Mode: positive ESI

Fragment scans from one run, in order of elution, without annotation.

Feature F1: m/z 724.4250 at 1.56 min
20-100%	70.0690, 84.0481, 102.0597, 115.0918, 136.0804, 226.1270, 249.1636
0-20%	86.0999, 91.0592, 119.0536, 141.1076, 181.1015, 198.1301, 203.1082, 247.1122, 260.1461, 389.1966, 645.4380

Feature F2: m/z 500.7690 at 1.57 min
20-100%	107.0536, 119.0544, 136.0817, 146.0660, 147.0481, 198.2304, 241.2293, 306.2499
0-20%	84.0487, 84.0802, 98.0278, 115.0938, 125.0774, 137.0826, 153.0719, 164.0776, 233.1021, 261.0996

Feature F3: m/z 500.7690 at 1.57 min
20-100%	107.0540, 136.0824, 181.0636, 188.0774, 198.2288, 199.2236
0-20%	65.0453, 85.0452, 87.0612, 91.0620, 94.0722, 119.0562, 120.0623, 126.0664, 136.1178, 153.0688, 216.0693, 275.1081

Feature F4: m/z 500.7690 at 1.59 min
20-100%	81.0719, 107.0516, 119.0548, 136.0810, 198.2280
0-20%	84.0475, 91.0620, 92.0577, 98.0244, 116.0728, 137.0838, 145.0700, 147.0438, 181.1067, 188.0768, 261.0954, 282.2696, 434.0308

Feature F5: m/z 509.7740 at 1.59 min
20-100%	91.0575, 107.0543, 119.0541, 136.0817, 184.2127, 188.0751, 198.2292
0-20%	84.0471, 87.0584, 102.0598, 125.0770, 137.0856, 139.0540, 153.0686, 189.0895, 199.2313, 233.0935, 413.1260

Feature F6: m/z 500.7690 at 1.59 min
20-100%	84.0474, 91.0572, 97.0849, 107.0539, 135.0499, 136.0838, 191.1181, 198.2281
0-20%	83.0890, 87.0586, 143.0774, 157.0658, 189.0895, 223.2208, 224.2470, 261.0930, 359.2398, 407.7950

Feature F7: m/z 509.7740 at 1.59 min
20-100%	136.0800, 198.2280
0-20%	84.0490, 87.0616, 91.0594, 98.0616, 102.0599, 107.0546, 115.0551, 116.0758, 137.0849, 146.0674, 147.0468, 157.0675, 171.0860, 181.0605, 184.2141, 188.0748

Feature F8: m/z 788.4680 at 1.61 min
20-100%	115.0915, 136.0806, 140.1120, 185.1350, 226.1265
0-20%	70.0692, 84.0502, 86.0996, 101.0772, 102.0587, 167.1261, 186.1372, 198.1285, 246.1326, 247.1172, 249.1621, 296.1685, 564.4154

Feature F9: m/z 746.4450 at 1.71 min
20-100%	70.0692, 84.0484, 84.0852, 102.0594, 115.0915, 129.1088, 136.0816, 226.1256, 249.1669
0-20%	86.0998, 91.0582, 141.1070, 198.1295, 202.0943, 247.1166, 620.3353, 621.3260, 689.4633

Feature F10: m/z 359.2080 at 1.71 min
20-100%	97.0804, 103.0581, 107.0524, 211.1514, 245.1393, 359.2081
0-20%	77.0415, 79.0579, 98.0855, 105.0742, 109.0817, 110.0867, 131.0535, 153.0717, 165.1474, 212.1517, 271.1458, 313.2034

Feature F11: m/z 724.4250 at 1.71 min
20-100%	70.0685, 84.0486, 86.1009, 102.0597, 115.0908, 120.0860, 226.1268
0-20%	136.0812, 141.1082, 198.1320, 231.1122, 233.1721, 247.1118, 254.2552, 278.1577, 373.1965, 604.3269, 661.4314

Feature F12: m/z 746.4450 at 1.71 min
20-100%	70.0694, 84.0494, 84.0862, 86.1011, 102.0599, 115.0908, 129.1055, 136.0813, 226.1261
0-20%	91.0573, 198.1310, 202.0901, 246.1314, 247.1160, 249.1677, 278.1624, 282.2890, 389.1951

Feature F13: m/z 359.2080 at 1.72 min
20-100%	97.0802, 103.0586, 107.0542, 211.1506, 245.1359, 359.2077
0-20%	77.0424, 79.0575, 98.0848, 109.0809, 123.1007, 131.0551, 153.0697, 154.0760, 194.0747, 199.1319, 212.0893, 212.1585

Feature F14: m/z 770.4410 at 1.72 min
20-100%	84.0479, 86.1005, 102.0590, 115.0919, 136.0812, 140.1116, 185.1356, 454.2098, 567.3091
0-20%	70.0698, 119.0536, 141.1150, 167.1233, 226.1298, 263.1446, 494.3211, 569.7761, 684.3126

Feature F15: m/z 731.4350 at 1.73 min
20-100%	70.0694, 84.0487, 102.0599, 115.0910, 136.0807, 226.1273, 249.1688
0-20%	86.0995, 91.0594, 137.0854, 198.1298, 203.1115, 231.1040, 243.1212, 247.1186, 264.1458, 389.1948, 620.3276

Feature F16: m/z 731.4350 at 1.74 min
20-100%	70.0690, 84.0483, 86.1008, 102.0595, 115.0917, 136.0812, 226.1273, 249.1674
0-20%	91.0575, 101.0750, 137.0845, 141.1086, 198.1306, 203.1121, 231.1047, 246.1296, 247.1150, 659.4487

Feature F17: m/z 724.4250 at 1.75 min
20-100%	115.0912, 120.0861, 136.0810, 226.1261, 231.1120, 233.1718, 249.1686, 254.2530
0-20%	141.1071, 181.1040, 198.1301, 208.1171, 230.1353, 243.1221, 278.1581, 373.1996, 507.2710, 604.3270

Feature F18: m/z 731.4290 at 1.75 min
20-100%	70.0693, 84.0487, 102.0594, 115.0907, 136.0805, 226.1265
0-20%	86.1009, 91.0586, 141.1050, 198.1344, 231.1042, 243.1216, 246.1338, 247.1153, 249.1693, 344.1711, 659.4556, 660.4632

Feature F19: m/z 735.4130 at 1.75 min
20-100%	84.0476, 102.0592, 115.0913, 136.0807, 226.1264
0-20%	70.0688, 86.1005, 120.0854, 169.1383, 181.1040, 198.1344, 203.1083, 247.1147, 254.2531, 412.2348, 438.2271, 551.3096, 620.3265

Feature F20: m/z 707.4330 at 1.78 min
20-100%	70.0691, 84.0484, 86.1010, 102.0592, 115.0910, 226.1265
0-20%	101.0746, 136.0804, 141.1070, 198.1323, 231.1087, 249.1688, 254.2583, 260.1482, 294.1877, 302.1463, 473.2942, 661.4367

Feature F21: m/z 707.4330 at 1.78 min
20-100%	70.0689, 84.0486, 86.1015, 102.0592, 115.0915, 226.1266, 254.2558
0-20%	101.0762, 136.0813, 141.1060, 196.1516, 198.1300, 227.1290, 231.1057, 249.1680, 302.1431, 570.3442, 661.4340

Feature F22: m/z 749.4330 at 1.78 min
20-100%	84.0475, 102.0598, 115.0911, 136.0815, 482.2532, 595.3370
0-20%	70.0693, 86.0994, 91.0598, 116.0939, 119.0555, 226.1269, 319.1844, 483.2440, 496.2706, 504.3524, 596.3425, 659.3432

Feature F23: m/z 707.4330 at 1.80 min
20-100%	70.0693, 84.0482, 86.1008, 102.0593, 115.0913, 226.1267
0-20%	136.0798, 141.1082, 198.1316, 199.1885, 237.2317, 249.1660, 254.2558, 302.1471, 339.2118, 384.2873, 570.3445, 661.4299

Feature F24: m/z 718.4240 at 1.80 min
20-100%	84.0484, 102.0602, 115.0917, 254.2546, 404.2335, 517.3296
0-20%	70.0687, 86.1011, 116.0938, 136.0840, 226.1303, 291.1565, 431.2582, 518.2737, 520.3466, 610.3716, 680.3885, 708.3640

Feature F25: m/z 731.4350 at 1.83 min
20-100%	70.0693, 84.0484, 102.0595, 115.0919, 136.0811, 226.1265, 249.1678
0-20%	86.1008, 91.0585, 119.0546, 141.1082, 198.1304, 231.1041, 246.1326, 247.1161, 389.1953, 620.3295, 659.4592

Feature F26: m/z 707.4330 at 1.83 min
20-100%	70.0698, 84.0486, 86.1006, 102.0591, 115.0908, 226.1264
0-20%	116.0926, 141.1090, 169.1020, 197.1369, 198.1303, 231.1098, 249.1681, 254.2563, 260.1512, 339.2129, 384.2882, 661.4268

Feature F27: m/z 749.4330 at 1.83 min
20-100%	70.0679, 84.0487, 102.0598, 115.0914, 136.0797, 226.1262, 595.3425
0-20%	86.0990, 116.0921, 137.0761, 198.1299, 482.2544, 483.2499, 496.2638, 504.3578, 611.3015, 612.2896, 709.3566

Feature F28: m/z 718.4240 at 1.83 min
20-100%	70.0691, 84.0489, 86.1019, 102.0598, 115.0912, 254.2535, 404.2375, 517.3247, 518.2753, 680.3955
0-20%	226.1356, 291.1520, 292.1449, 405.2425, 446.2885, 504.7774, 601.2831, 709.4028

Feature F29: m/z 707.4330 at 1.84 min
20-100%	70.0690, 84.0482, 86.1006, 102.0585, 115.0913, 226.1262
0-20%	136.0799, 141.1062, 197.1357, 198.1307, 199.1889, 203.1120, 231.1053, 254.2547, 260.1493, 302.1415, 473.2895, 661.4290

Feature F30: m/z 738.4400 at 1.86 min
20-100%	70.0694, 84.0482, 102.0594, 115.0918, 136.0818, 198.1317, 226.1255, 249.1669
0-20%	86.1008, 124.1174, 169.1391, 203.1088, 208.1114, 231.1040, 247.1137, 260.1508, 389.1923, 652.2878
